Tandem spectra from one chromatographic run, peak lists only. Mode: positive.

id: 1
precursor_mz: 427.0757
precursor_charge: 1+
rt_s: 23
peaks:
  98.9753: 11
  158.9967: 16
  170.9965: 29
  185.0123: 12
  201.0067: 11
  219.0179: 17
  261.0283: 100
  279.0388: 79
  280.0422: 12
  321.0498: 28

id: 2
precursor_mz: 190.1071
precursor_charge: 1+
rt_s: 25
peaks:
  81.0336: 64
  84.0809: 69
  85.0286: 55
  96.0444: 54
  97.0285: 65
  102.0914: 74
  108.0444: 78
  144.1020: 100
  172.0969: 60
  190.1073: 65

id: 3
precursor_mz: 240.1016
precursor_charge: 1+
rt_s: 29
peaks:
  81.0336: 6
  91.0389: 4
  97.0284: 8
  111.0442: 4
  125.0606: 3
  127.0389: 6
  151.9834: 7
  153.0523: 3
  163.0604: 2
  240.1019: 100

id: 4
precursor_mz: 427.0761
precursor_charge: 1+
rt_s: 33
peaks:
  98.9754: 10
  158.9966: 16
  170.9966: 25
  185.0122: 9
  189.0069: 9
  219.0177: 17
  261.0284: 100
  262.0317: 9
  279.0388: 86
  321.0496: 31

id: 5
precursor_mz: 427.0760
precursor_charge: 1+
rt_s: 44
peaks:
  158.9965: 8
  170.9965: 16
  185.0123: 9
  219.0173: 9
  261.0283: 100
  262.0317: 8
  279.0387: 80
  280.0430: 14
  321.0495: 41
  322.0526: 11

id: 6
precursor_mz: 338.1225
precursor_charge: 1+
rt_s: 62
peaks:
  95.9894: 6
  104.0345: 13
  150.0640: 12
  189.1349: 6
  249.2746: 6
  320.1651: 7
  338.1224: 100

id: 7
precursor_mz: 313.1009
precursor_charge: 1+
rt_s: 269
peaks:
  95.0857: 10
  183.0680: 7
  186.0371: 6
  213.0244: 25
  214.0314: 9
  231.0354: 6
  235.0863: 7
  265.1342: 11
  268.2635: 12
  313.1009: 100

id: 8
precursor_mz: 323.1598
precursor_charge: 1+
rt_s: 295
peaks:
  64.9779: 6
  67.0548: 5
  80.9479: 6
  82.0088: 5
  90.9766: 6
  109.1013: 10
  189.2183: 7
  290.8240: 6
  302.3542: 7
  323.1597: 100

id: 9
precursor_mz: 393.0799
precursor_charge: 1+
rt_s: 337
peaks:
  57.0703: 4
  69.9103: 4
  80.9481: 6
  90.9767: 100
  111.8862: 3
  136.0145: 3
  149.0233: 36
  150.0269: 13
  245.1488: 11
  249.2678: 4

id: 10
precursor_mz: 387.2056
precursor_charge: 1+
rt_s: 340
peaks:
  131.0016: 7
  166.0614: 9
  168.0531: 22
  267.1630: 27
  285.1738: 100
  286.1768: 13
  303.1844: 55
  304.1879: 10
  341.2004: 12
  387.2053: 8

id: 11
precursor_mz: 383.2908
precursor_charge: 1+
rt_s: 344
peaks:
  89.0598: 97
  90.0631: 69
  91.0639: 36
  133.0181: 32
  133.0648: 100
  133.0859: 72
  195.1227: 39
  196.1261: 57
  197.1273: 69
  221.7846: 30

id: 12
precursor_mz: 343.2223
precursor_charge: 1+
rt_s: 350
peaks:
  61.0288: 6
  85.0285: 12
  89.0598: 6
  95.0856: 6
  97.0283: 6
  105.0335: 5
  127.0391: 5
  145.0497: 10
  163.0754: 13
  343.2225: 100

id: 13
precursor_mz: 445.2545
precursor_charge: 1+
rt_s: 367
peaks:
  57.0704: 4
  89.0599: 5
  90.9767: 78
  151.0965: 4
  377.2664: 100
  378.2702: 23

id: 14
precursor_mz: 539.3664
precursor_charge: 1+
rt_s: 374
peaks:
  89.0597: 12
  245.1647: 26
  289.1550: 12
  290.1400: 13
  317.1495: 44
  318.1527: 18
  321.1811: 100
  322.1846: 17
  335.1589: 17
  395.2542: 33

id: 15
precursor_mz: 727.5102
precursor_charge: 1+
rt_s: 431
peaks:
  256.1333: 39
  284.1283: 100
  286.1440: 51
  302.1388: 57
  312.1233: 25
  330.1338: 71
  348.1443: 41
  376.1394: 39
  386.1964: 28
  394.1498: 39

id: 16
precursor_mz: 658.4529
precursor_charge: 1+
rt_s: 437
peaks:
  187.0753: 51
  215.0703: 100
  219.0653: 32
  233.0809: 57
  243.0652: 31
  261.0758: 49
  263.0915: 35
  289.1435: 83
  317.1385: 71
  391.2116: 48

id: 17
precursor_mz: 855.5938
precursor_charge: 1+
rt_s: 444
peaks:
  310.1441: 62
  328.1545: 29
  338.1388: 89
  339.1427: 26
  356.1495: 81
  384.1445: 85
  402.1550: 100
  403.1593: 22
  448.1599: 36
  458.2169: 37

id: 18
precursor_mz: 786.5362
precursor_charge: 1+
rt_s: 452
peaks:
  269.0809: 84
  287.0914: 45
  315.0864: 73
  333.0970: 100
  343.1543: 37
  351.1076: 53
  371.1490: 40
  379.1025: 78
  389.1598: 58
  445.2222: 53

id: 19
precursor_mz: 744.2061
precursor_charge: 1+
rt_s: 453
peaks:
  73.0471: 51
  91.0574: 75
  149.0450: 42
  167.0556: 52
  225.0432: 23
  239.0950: 24
  281.0512: 23
  299.0619: 100
  300.0623: 21
  359.0286: 27

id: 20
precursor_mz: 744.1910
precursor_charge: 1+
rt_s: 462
peaks:
  73.0471: 57
  91.0574: 70
  149.0450: 44
  167.0556: 49
  225.0431: 25
  239.0951: 26
  281.0512: 22
  299.0618: 100
  300.0620: 24
  359.0287: 22

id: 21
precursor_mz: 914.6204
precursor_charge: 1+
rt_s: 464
peaks:
  295.0967: 36
  313.1071: 27
  323.0917: 29
  341.1023: 55
  359.1129: 36
  387.1078: 100
  397.1646: 27
  405.1185: 29
  443.1703: 43
  451.1238: 35

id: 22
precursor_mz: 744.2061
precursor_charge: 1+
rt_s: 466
peaks:
  73.0471: 39
  91.0574: 69
  149.0450: 35
  167.0555: 48
  225.0430: 26
  239.0948: 23
  281.0512: 19
  299.0618: 100
  300.0616: 18
  359.0284: 25

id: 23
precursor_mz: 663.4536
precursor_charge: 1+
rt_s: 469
peaks:
  57.0704: 74
  327.0782: 64
  383.1408: 76
  384.1443: 20
  439.2034: 89
  440.2067: 20
  495.2661: 100
  496.2698: 36
  551.3286: 31
  552.3318: 13

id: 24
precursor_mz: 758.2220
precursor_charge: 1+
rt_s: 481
peaks:
  73.0471: 55
  91.0574: 69
  149.0450: 52
  167.0555: 53
  225.0429: 34
  239.0952: 30
  281.0513: 21
  299.0618: 100
  300.0621: 21
  359.0275: 23

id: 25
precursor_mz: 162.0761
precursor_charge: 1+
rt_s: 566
peaks:
  61.0288: 32
  69.0339: 49
  73.0288: 41
  74.0603: 67
  85.0285: 56
  116.0706: 100
  117.0547: 38
  134.0813: 91
  144.0656: 65
  162.0758: 68

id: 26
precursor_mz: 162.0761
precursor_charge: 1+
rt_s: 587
peaks:
  69.0339: 47
  73.0287: 45
  74.0604: 66
  84.9598: 31
  85.0285: 84
  116.0706: 100
  117.0546: 48
  134.0812: 88
  144.0655: 77
  162.0761: 54

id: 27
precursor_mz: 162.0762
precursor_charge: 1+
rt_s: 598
peaks:
  61.0289: 23
  69.0339: 43
  73.0287: 30
  74.0603: 44
  85.0286: 58
  116.0707: 100
  117.0546: 54
  134.0812: 78
  144.0657: 56
  162.0760: 50

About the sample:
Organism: Homo sapiens
MS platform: Q Exactive
Study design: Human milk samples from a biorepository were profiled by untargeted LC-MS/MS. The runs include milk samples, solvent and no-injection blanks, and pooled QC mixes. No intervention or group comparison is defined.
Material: human milk
